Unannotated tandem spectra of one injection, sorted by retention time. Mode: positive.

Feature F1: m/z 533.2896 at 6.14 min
272.0035|100.0
220.1748|90.6
340.8614|88.7
308.1100|84.9
288.9275|83.0
131.0067|81.2
277.1351|81.2
221.1120|79.3
474.2371|79.3
380.1987|77.3

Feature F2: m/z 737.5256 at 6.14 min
437.1898|100.0
453.1691|66.6
381.1414|52.4
269.2336|49.5
661.1590|45.7
299.0131|40.0
469.1623|39.1
481.9136|39.1
136.0547|37.2
347.0923|37.2

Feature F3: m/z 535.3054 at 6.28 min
104.1076|100.0
369.0660|49.6
132.1036|45.1
484.8019|41.4
533.2785|41.4
305.1825|40.6
247.8134|39.9
250.1814|39.9
268.0300|39.9
249.1482|38.3

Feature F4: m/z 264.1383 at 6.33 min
131.0032|100.0
227.0180|58.6
221.1476|49.3
156.0276|42.8
129.0210|42.1
147.0326|42.1
222.9389|40.0
215.9368|38.6
238.1343|37.9
147.1124|37.1

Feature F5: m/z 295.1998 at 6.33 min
137.0598|100.0
138.0620|22.6
175.1084|19.8
147.1172|19.1
281.0420|17.8
249.9925|17.4
171.1165|11.1
191.1093|10.9
107.0845|10.7
160.1698|10.7

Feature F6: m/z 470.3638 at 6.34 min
236.1478|100.0
205.0628|24.1
314.0708|22.9
311.8526|22.0
237.1546|20.4
291.8274|18.8
468.3136|18.0
468.2102|17.6
383.1796|17.1
187.0208|16.3

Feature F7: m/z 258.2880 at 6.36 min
171.1035|100.0
256.2043|68.9
198.9278|63.9
134.1163|56.3
170.0975|53.8
132.0065|48.7
226.0852|46.2
205.9417|45.4
117.0674|41.2
155.0825|41.2

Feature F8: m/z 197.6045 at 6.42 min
156.0813|100.0
165.0861|74.9
177.0866|55.4
172.0941|34.4
156.1674|22.5
186.0910|22.1
136.0705|21.4
159.0704|21.4
138.0636|21.0
150.9586|20.2

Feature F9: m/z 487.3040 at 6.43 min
182.0596|100.0
371.6819|49.6
107.0900|48.0
104.1148|46.4
250.1057|46.4
138.0586|41.6
219.1777|40.8
135.1161|39.2
99.0877|36.8
122.0683|36.8

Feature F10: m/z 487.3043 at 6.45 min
398.1171|100.0
383.7385|91.4
348.2094|89.7
109.1041|87.9
188.0783|86.2
185.0363|84.5
367.1908|82.7
148.1207|81.1
285.1677|81.1
353.8513|81.1

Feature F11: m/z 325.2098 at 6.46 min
209.1170|100.0
153.0549|55.9
264.1308|32.9
97.0654|31.2
154.0579|31.2
140.9996|29.4
181.0378|29.4
192.1176|27.6
123.0377|27.1
216.0421|27.1

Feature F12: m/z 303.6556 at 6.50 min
184.0743|100.0
192.9572|52.2
115.0753|48.4
117.0673|42.9
219.1070|35.9
133.1053|33.2
189.0075|33.2
179.0349|28.8
119.0851|28.3
277.6906|28.3

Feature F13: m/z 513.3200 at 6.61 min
381.9627|100.0
264.2020|92.2
292.2321|79.7
104.1069|73.5
291.2021|73.5
420.9361|73.5
453.2836|73.5
249.1906|70.3
293.0526|68.7
242.2815|65.6

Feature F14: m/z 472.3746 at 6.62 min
454.3510|100.0
236.1504|87.6
242.2831|51.4
237.2198|50.5
243.1234|50.5
104.1108|47.6
243.2848|45.7
277.1451|44.8
119.0841|42.9
248.8577|42.9

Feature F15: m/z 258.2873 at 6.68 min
136.9301|100.0
107.0123|29.2
256.1965|26.5
108.0918|24.5
154.0628|23.3
118.9182|22.9
156.0778|22.1
184.0953|21.7
218.9331|21.3
208.9312|19.4

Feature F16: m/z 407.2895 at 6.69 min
389.2658|100.0
223.1289|18.3
390.2682|17.4
159.1060|16.8
135.0420|16.2
204.1269|15.9
218.0799|15.9
314.8505|15.6
252.0640|14.9
287.0662|14.9

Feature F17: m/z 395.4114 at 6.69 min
140.1434|100.0
149.0231|67.2
124.0930|52.0
119.0894|48.0
218.1063|47.2
197.0929|40.8
184.0845|38.4
256.1345|38.4
113.9932|36.8
233.1115|36.0

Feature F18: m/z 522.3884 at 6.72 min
184.0737|100.0
236.1544|52.1
453.2293|28.3
124.9955|27.1
505.3842|21.6
519.2687|21.3
435.2167|19.5
435.9395|15.6
431.2811|14.9
436.2361|14.9

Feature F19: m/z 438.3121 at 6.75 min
266.2836|100.0
284.2937|32.2
267.2912|18.9
155.0099|13.0
364.2585|7.0
266.3326|6.7
268.2850|6.6
108.0711|6.3
263.0125|6.0
249.0710|4.8

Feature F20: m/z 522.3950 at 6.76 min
236.1487|100.0
504.3701|15.3
237.1517|11.4
433.2916|8.7
144.1039|8.2
505.3700|8.1
184.0724|6.8
210.0899|5.7
433.2017|4.5
434.2953|4.4

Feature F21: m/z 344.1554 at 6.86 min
316.9976|100.0
280.9716|63.9
232.0794|49.2
113.0600|43.1
177.1621|42.3
298.9918|42.3
121.1003|40.8
154.9459|39.2
175.1360|39.2
143.0917|37.7

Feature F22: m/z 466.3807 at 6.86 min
168.0795|100.0
448.3632|20.1
419.1816|16.8
418.8353|16.5
366.8625|15.6
165.0859|15.3
223.0813|14.4
235.0878|14.4
251.0916|14.4
365.1377|14.4

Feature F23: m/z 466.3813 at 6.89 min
150.0656|100.0
168.0795|84.3
448.3525|39.2
390.3006|35.3
117.0759|33.3
401.0292|33.3
317.0900|31.4
392.8369|31.4
149.1374|30.7
306.1635|30.7

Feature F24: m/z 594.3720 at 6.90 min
535.2746|100.0
509.2498|61.6
592.4117|56.2
536.2780|49.1
551.3663|48.2
454.0596|46.4
576.3661|45.5
241.8806|44.7
411.3020|44.7
262.7128|43.8

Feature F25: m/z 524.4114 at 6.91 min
236.1485|100.0
185.9934|35.7
184.0736|31.7
506.3893|28.6
141.0068|24.2
125.0016|22.5
133.0995|21.1
448.3227|20.3
449.8157|20.3
271.0034|19.4

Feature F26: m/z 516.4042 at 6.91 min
104.1088|100.0
121.0282|63.6
359.8822|59.8
212.0442|56.1
149.1277|55.1
115.0583|52.3
314.1273|52.3
403.0289|50.5
98.1036|49.5
132.1007|49.5

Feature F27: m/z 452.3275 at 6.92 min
280.2998|100.0
281.3018|19.3
298.3074|15.9
173.0189|12.2
98.9828|11.0
98.1019|8.9
142.0273|8.6
155.0056|8.6
219.0865|8.6
157.0866|8.4

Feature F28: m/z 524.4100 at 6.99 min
236.1491|100.0
237.1531|27.6
144.1021|22.1
174.0656|22.1
507.3910|21.2
506.3860|20.5
263.2545|16.7
248.8636|16.3
504.3061|16.3
123.1104|16.0

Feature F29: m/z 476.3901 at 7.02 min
339.2861|100.0
474.3757|66.2
236.1485|54.5
308.2991|51.1
456.3727|37.2
376.2462|23.3
133.1061|22.2
136.9320|21.8
141.0680|20.3
224.1646|19.2

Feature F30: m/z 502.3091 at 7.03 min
459.2440|100.0
445.2661|64.7
500.3924|62.7
135.1229|50.2
236.1463|37.3
339.2925|31.8
441.2550|29.3
460.2462|28.9
95.0988|28.4
249.1891|27.9

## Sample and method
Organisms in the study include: Acropora, Porites
MS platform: maXis
Preparation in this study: Tissue discs extracted in 70% methanol/30% water; Bruker maXis qTOF, water-acetonitrile gradient with 0.1% formic acid, 0.5 ml/min, positive mode data-dependent MS/MS.
Material: coral or algae tissue disc
Transect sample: C
Extract: 70% methanol
Setting: Starbuck island
Method: maXis qTOF positive mode
Dataset: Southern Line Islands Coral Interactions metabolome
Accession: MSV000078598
